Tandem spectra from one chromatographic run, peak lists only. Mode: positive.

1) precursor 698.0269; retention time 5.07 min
Mass: 146.982,514.458,515.461,638.165,638.452,639.451,698.023
intensity: 32,720,456,36,1000,783,211

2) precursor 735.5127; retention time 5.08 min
Mass: 184.070,185.080,514.465,616.181,617.179,638.433,638.462,675.240,676.461,676.550,676.576,677.549,697.533,705.500
intensity: 239,98,73,78,253,80,113,87,180,118,66,1000,318,148

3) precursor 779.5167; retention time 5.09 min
Mass: 184.073,514.457,617.187,638.448,697.525,719.263,779.527
intensity: 59,95,25,184,821,29,1000

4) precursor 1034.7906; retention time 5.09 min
Mass: 413.262,414.266,514.484,638.419,638.453,643.284,644.310,697.530,698.527,707.503,999.771,1003.990
intensity: 42,42,31,103,103,69,199,1000,108,73,65,65

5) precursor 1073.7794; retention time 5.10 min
Mass: 638.453,697.533,698.539,1011.904,1055.818,1073.782
intensity: 369,493,43,103,79,1000

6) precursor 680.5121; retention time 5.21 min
Mass: 59.063,184.073,185.076,186.075,489.265,585.173,607.387,621.291,621.321,621.355,627.252,635.394,663.446,680.511
intensity: 32,200,52,29,8,7,7,10,7,11,10,11,26,1000

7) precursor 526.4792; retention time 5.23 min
Mass: 83.087,100.114,133.084,341.183,491.463,508.324,509.298,509.396,526.484
intensity: 45,496,30,112,70,48,24,119,1000

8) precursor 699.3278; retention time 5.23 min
Mass: 119.088,184.073,363.179,516.475,594.172,595.179,639.159,640.455,654.441,675.540,682.378,682.399,697.528
intensity: 88,361,51,644,263,692,853,1000,311,70,212,353,71

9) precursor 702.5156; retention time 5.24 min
Mass: 125.000,184.073,185.076,684.551
intensity: 41,1000,312,66

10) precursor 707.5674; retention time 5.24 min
Mass: 184.071,494.497,518.478,524.500,648.495,707.565
intensity: 9,15,8,127,215,1000

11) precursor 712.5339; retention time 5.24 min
Mass: 184.073,529.466,540.474,664.464,695.520,701.558,702.560,712.538
intensity: 260,36,173,251,56,1000,56,869

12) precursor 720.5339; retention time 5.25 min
Mass: 100.113,621.346,720.533
intensity: 31,1000,162

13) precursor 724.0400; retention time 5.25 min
Mass: 540.473,541.475,664.466,665.470,666.477,724.041
intensity: 643,674,840,1000,31,151

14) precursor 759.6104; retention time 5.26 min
Mass: 184.073,701.559
intensity: 241,1000

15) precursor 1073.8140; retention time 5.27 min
Mass: 540.488,664.463,664.487,723.541,724.531,724.563,1073.811
intensity: 48,90,30,1000,63,36,719

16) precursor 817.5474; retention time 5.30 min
Mass: 217.156,219.174,346.174,554.350,564.340,576.275,632.331,660.389,688.395,744.454,759.573,772.520,782.510,817.541
intensity: 23,284,37,17,120,55,98,18,119,69,19,18,65,1000

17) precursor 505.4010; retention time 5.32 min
Mass: 59.063,59.079,403.353,406.240,422.236,427.367,445.363,445.385,505.401
intensity: 191,34,45,11,11,46,71,47,1000

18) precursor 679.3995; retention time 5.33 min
Mass: 59.063,184.073,185.076,186.079,619.178,621.315,621.346
intensity: 323,1000,284,186,48,41,285

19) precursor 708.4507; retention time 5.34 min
Mass: 88.078,88.113,184.075,506.478,525.502,621.345,632.320,649.506,706.161
intensity: 43,773,106,38,41,1000,53,89,44

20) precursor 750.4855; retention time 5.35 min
Mass: 97.079,100.114,184.074,566.478,567.495,595.315,651.385,653.433,690.463,691.487,692.525,699.537,700.552,750.488
intensity: 15,37,18,21,126,42,49,26,14,198,30,15,32,1000

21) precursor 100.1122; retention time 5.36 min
Mass: 53.042,55.058,83.088,100.115
intensity: 45,1000,738,657

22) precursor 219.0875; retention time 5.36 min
Mass: 54.989,71.956,98.976,158.996,159.032
intensity: 66,37,1000,124,480

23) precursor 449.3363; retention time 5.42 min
Mass: 59.063,149.024,165.091,166.094,167.100,350.345,431.386,449.340
intensity: 407,13,17,20,14,129,119,1000

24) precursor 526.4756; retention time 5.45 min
Mass: 59.064,83.088,85.030,88.115,89.061,100.113,327.207,341.180,491.432,509.419,509.459,509.498
intensity: 49,115,39,40,50,1000,112,78,31,32,48,64

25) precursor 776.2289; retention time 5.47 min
Mass: 184.073,281.053,341.019,355.069,371.100,429.090,445.121,503.108,571.475,593.454,617.181,717.446,741.199,776.233
intensity: 57,118,118,303,326,186,170,123,75,882,103,1000,131,909

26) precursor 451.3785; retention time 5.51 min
Mass: 151.076,165.092,177.091,251.165,265.181,279.197,293.213,307.226,321.243,352.357,373.310,391.320,409.332,451.379
intensity: 80,126,104,51,52,67,56,75,65,456,87,144,312,1000

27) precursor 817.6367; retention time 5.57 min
Mass: 184.073,730.537,817.648
intensity: 134,1000,101

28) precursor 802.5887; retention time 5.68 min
Mass: 219.175,220.178,597.485,619.467,743.461,785.526
intensity: 1000,443,31,351,368,243

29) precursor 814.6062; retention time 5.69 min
Mass: 184.074,631.466,755.456,756.552,814.601
intensity: 119,44,56,1000,161

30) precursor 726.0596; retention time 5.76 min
Mass: 146.983,542.491,543.493,666.483,667.486,726.056
intensity: 31,587,534,771,1000,67

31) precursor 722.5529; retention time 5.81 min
Mass: 184.073,280.264,346.006,462.799,463.299,502.496,520.508,638.415,682.439,693.008,693.500,703.575,720.258,722.544
intensity: 13,10,6,10,5,49,64,5,20,55,9,11,6,1000

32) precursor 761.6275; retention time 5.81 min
Mass: 184.073,703.573
intensity: 243,1000

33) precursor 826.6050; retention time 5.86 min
Mass: 184.073,768.553,808.583,826.594
intensity: 178,1000,30,993

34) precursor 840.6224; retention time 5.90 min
Mass: 184.074,782.569,840.612
intensity: 123,1000,355

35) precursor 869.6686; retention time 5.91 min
Mass: 184.073,603.536,782.568
intensity: 107,46,1000

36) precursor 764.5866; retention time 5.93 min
Mass: 184.074,337.273,623.501,706.537
intensity: 215,87,1000,92

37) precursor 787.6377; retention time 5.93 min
Mass: 184.074,646.486,728.465,729.590
intensity: 293,32,34,1000

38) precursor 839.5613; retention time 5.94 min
Mass: 184.072,627.530,628.528,653.543,654.551,656.599,667.518,668.522,754.535,780.557,781.558,790.524,821.615,822.570
intensity: 255,138,72,203,1000,71,102,68,314,180,855,74,149,228

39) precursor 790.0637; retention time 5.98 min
Mass: 184.072,732.552,751.579
intensity: 114,1000,45

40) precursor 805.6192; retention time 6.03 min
Mass: 184.073,622.492,732.553,746.480,782.563,805.618
intensity: 274,23,10,27,35,1000

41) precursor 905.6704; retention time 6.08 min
Mass: 184.073,628.537,806.568
intensity: 62,124,1000

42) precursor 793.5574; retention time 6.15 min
Mass: 184.073,185.078,621.481,745.476,758.557,782.566,783.568,784.570,785.571,786.579
intensity: 990,125,114,126,32,1000,128,68,65,36

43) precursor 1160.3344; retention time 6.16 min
Mass: 184.074,597.484,721.476,745.476,758.568,759.571,780.546,781.546,782.569,804.549,805.544,1160.330
intensity: 81,38,72,43,673,65,1000,124,310,562,73,393

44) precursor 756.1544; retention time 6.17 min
Mass: 124.997,184.073,185.073,615.525,754.170
intensity: 34,1000,92,31,77

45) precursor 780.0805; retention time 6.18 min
Mass: 146.981,184.073,185.076,575.501,597.483,721.476,758.565,759.568,760.571
intensity: 32,456,55,57,234,311,609,1000,507

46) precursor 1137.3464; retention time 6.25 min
Mass: 184.072,758.570,759.573,808.581
intensity: 65,1000,150,128

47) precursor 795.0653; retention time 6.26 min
Mass: 184.074,747.498,758.567,759.559,771.497,772.486,780.552,781.556,782.572,784.583,785.589,786.586,787.587,795.066
intensity: 958,121,924,671,120,125,877,800,311,1000,509,559,372,469

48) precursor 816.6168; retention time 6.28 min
Mass: 184.073,758.567,808.580
intensity: 307,1000,281

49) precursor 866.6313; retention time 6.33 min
Mass: 184.073,808.581,866.631
intensity: 104,1000,262

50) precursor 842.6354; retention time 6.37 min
Mass: 184.074,784.584,842.634
intensity: 113,1000,229

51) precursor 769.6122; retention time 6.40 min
Mass: 184.073,579.534,580.537,628.525,752.548
intensity: 68,112,1000,106,96

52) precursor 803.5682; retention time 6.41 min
Mass: 184.073,185.077,413.268,478.329,504.343,528.341,601.519,675.430,675.449,716.540,763.459,782.566,784.591,803.557
intensity: 80,18,15,52,13,87,27,27,20,21,14,15,55,1000

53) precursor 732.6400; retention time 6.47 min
Mass: 125.000,184.073,185.076,714.597,730.267
intensity: 47,1000,366,111,47

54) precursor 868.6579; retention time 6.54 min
Mass: 184.073,768.589,769.589,810.598,868.647
intensity: 109,70,90,1000,319

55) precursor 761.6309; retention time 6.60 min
Mass: 86.098,125.000,184.072,184.856,184.961,185.074,496.338,497.341,759.157
intensity: 47,111,1000,52,58,400,32,42,187

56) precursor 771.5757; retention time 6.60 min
Mass: 184.073,185.076,577.521,599.503,723.493,760.583,761.586
intensity: 433,55,30,94,131,1000,106

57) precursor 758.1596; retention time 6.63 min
Mass: 184.074,185.077
intensity: 1000,51

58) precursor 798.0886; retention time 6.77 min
Mass: 184.073,185.073,502.333,625.514,626.515,749.506,750.508,786.602,787.600,792.564,798.087
intensity: 651,31,42,115,102,138,165,985,1000,37,224

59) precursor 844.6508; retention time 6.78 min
Mass: 184.074,786.600
intensity: 133,1000

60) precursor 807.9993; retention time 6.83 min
Mass: 184.074,185.076,603.534,625.514,749.510,786.598,787.600,788.605
intensity: 484,47,61,246,350,840,1000,438

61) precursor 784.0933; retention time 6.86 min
Mass: 184.073,185.077,760.572,774.594,782.044,782.556,784.088
intensity: 1000,98,50,36,36,34,72

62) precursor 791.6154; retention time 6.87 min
Mass: 164.008,184.073,185.075,186.076,605.548,606.551,628.539,650.518,668.532,732.491,735.571,748.494,774.599,786.597
intensity: 107,261,88,98,73,1000,99,973,61,62,61,528,213,237

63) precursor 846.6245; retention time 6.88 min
Mass: 184.073,787.602,788.603,846.635
intensity: 140,26,205,1000

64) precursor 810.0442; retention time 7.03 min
Mass: 184.073,626.516,760.620,760.642,782.627,784.587,785.595
intensity: 1000,32,39,30,57,42,39

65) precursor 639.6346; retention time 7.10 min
Mass: 88.114,252.276,264.269,282.277,504.519,516.511,534.523,540.547,552.534,622.313,622.418,639.635
intensity: 298,14,135,24,12,33,412,14,164,19,15,1000

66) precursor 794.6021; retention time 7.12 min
Mass: 184.074,653.548,794.593
intensity: 141,448,1000

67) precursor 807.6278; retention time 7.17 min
Mass: 184.072,579.532,624.565,720.552,748.559,796.620,807.630
intensity: 16,58,113,43,198,6,1000

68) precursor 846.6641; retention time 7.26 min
Mass: 184.073,788.615
intensity: 201,1000

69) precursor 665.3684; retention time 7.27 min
Mass: 159.080,215.145,259.070,271.204,315.132,335.180,361.098,417.159,485.276,511.198,567.263,605.315,623.321,665.372
intensity: 62,125,61,54,51,49,63,55,51,116,647,213,1000,539

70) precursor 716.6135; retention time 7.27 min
Mass: 100.114,280.299,321.211,327.292,339.288,356.974,378.276,462.296,506.363,575.536,601.539,609.250,698.553,716.609
intensity: 217,17,25,15,299,20,146,16,20,125,16,34,23,1000

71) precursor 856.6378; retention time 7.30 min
Mass: 184.072,219.175,220.178,577.576,739.620,757.636,774.577,797.622,798.625,856.638
intensity: 101,28,16,24,68,32,12,9,309,1000

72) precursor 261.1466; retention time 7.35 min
Mass: 98.977,99.984,140.003,141.039,141.055,159.033,159.988,159.999,201.018,201.059,219.066,219.131,244.122,244.165
intensity: 1000,183,396,145,109,403,77,77,130,345,90,225,286,190

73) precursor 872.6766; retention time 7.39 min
Mass: 184.073,814.628
intensity: 131,1000

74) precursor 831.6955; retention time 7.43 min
Mass: 184.073,773.648,813.678,831.687
intensity: 210,279,9,1000

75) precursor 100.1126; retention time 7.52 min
Mass: 53.043,55.058,83.088,100.115
intensity: 43,1000,767,693

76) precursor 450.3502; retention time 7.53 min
Mass: 59.064,60.060,60.085,88.115,162.948,350.341,351.197,351.238,351.342,391.284,411.302,411.321,419.815,420.315
intensity: 1000,58,102,79,132,106,203,70,371,93,67,153,87,461

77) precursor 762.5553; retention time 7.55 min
Mass: 83.086,100.113,184.073,495.266,551.328,607.389,663.452,760.125,762.556
intensity: 8,96,25,36,55,106,227,13,1000

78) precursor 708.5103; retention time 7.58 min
Mass: 439.200,495.260,551.327,607.388,663.451,667.235,667.256,708.508
intensity: 24,128,187,259,555,30,19,1000

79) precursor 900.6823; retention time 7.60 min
Mass: 184.072,813.678,900.675
intensity: 156,657,1000

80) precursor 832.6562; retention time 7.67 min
Mass: 184.073,385.269,386.270,612.603,630.620,649.510,670.619,691.581,773.496,774.632,787.678,803.119,829.977,832.653
intensity: 57,10,17,22,25,35,9,13,28,136,12,24,15,1000

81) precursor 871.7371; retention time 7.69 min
Mass: 184.073,813.680,871.733
intensity: 141,1000,190

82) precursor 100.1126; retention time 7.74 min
Mass: 53.041,55.058,83.088,100.115
intensity: 46,1000,800,655

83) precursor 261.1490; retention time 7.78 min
Mass: 98.977,99.014,99.980,140.001,141.006,141.040,158.995,159.013,159.034,160.040,178.090,201.064,220.052,244.171
intensity: 1000,31,301,220,294,442,137,78,293,196,124,386,46,97

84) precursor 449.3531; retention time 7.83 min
Mass: 59.063,265.123,350.339
intensity: 1000,31,225

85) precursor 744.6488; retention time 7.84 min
Mass: 100.112,135.119,184.073,339.283,353.288,353.310,367.321,381.328,406.310,603.530,603.564,629.539,691.503,744.649
intensity: 284,32,205,119,39,64,79,40,95,117,115,52,36,1000

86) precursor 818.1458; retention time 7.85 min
Mass: 184.073,185.076,637.623,655.632,656.640,752.592,753.595,760.552,760.585,801.667,811.669,812.675,813.691,818.148
intensity: 752,324,216,496,326,172,149,118,155,121,203,485,130,1000

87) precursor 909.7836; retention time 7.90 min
Mass: 184.074,264.267,630.620,765.588,792.668,810.591,810.680,824.665,850.669,851.669
intensity: 91,39,157,59,386,57,224,297,70,1000

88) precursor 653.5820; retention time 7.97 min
Mass: 59.063,88.113,236.238,355.322,356.322,554.569,576.576,577.571,617.614,618.556,618.613,635.616,651.506,653.578
intensity: 241,18,9,10,10,27,19,10,8,32,10,13,11,1000

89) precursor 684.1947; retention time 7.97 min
Mass: 147.066,207.032,221.084,266.998,281.051,295.103,341.018,355.070,400.985,429.088,489.054,684.201
intensity: 14,26,48,22,32,15,178,116,22,266,14,1000

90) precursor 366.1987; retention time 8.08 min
Mass: 88.114,100.115,201.047,223.092,223.111,246.100,279.094,282.179,283.149,283.181,324.197,349.300,366.201
intensity: 437,58,79,51,87,39,1000,33,50,58,115,37,298

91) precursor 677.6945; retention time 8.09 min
Mass: 100.111,266.284,284.291,312.324,369.356,560.570,560.596,578.581,579.533,617.191,659.644,677.687
intensity: 31,122,31,59,53,210,53,1000,598,77,40,335

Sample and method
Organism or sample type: Homo sapiens
Run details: material: plasma; method: reversed-phase LC-MS, positive mode, QTOF; clinical group: healthy control; treatment: peak exercise
Data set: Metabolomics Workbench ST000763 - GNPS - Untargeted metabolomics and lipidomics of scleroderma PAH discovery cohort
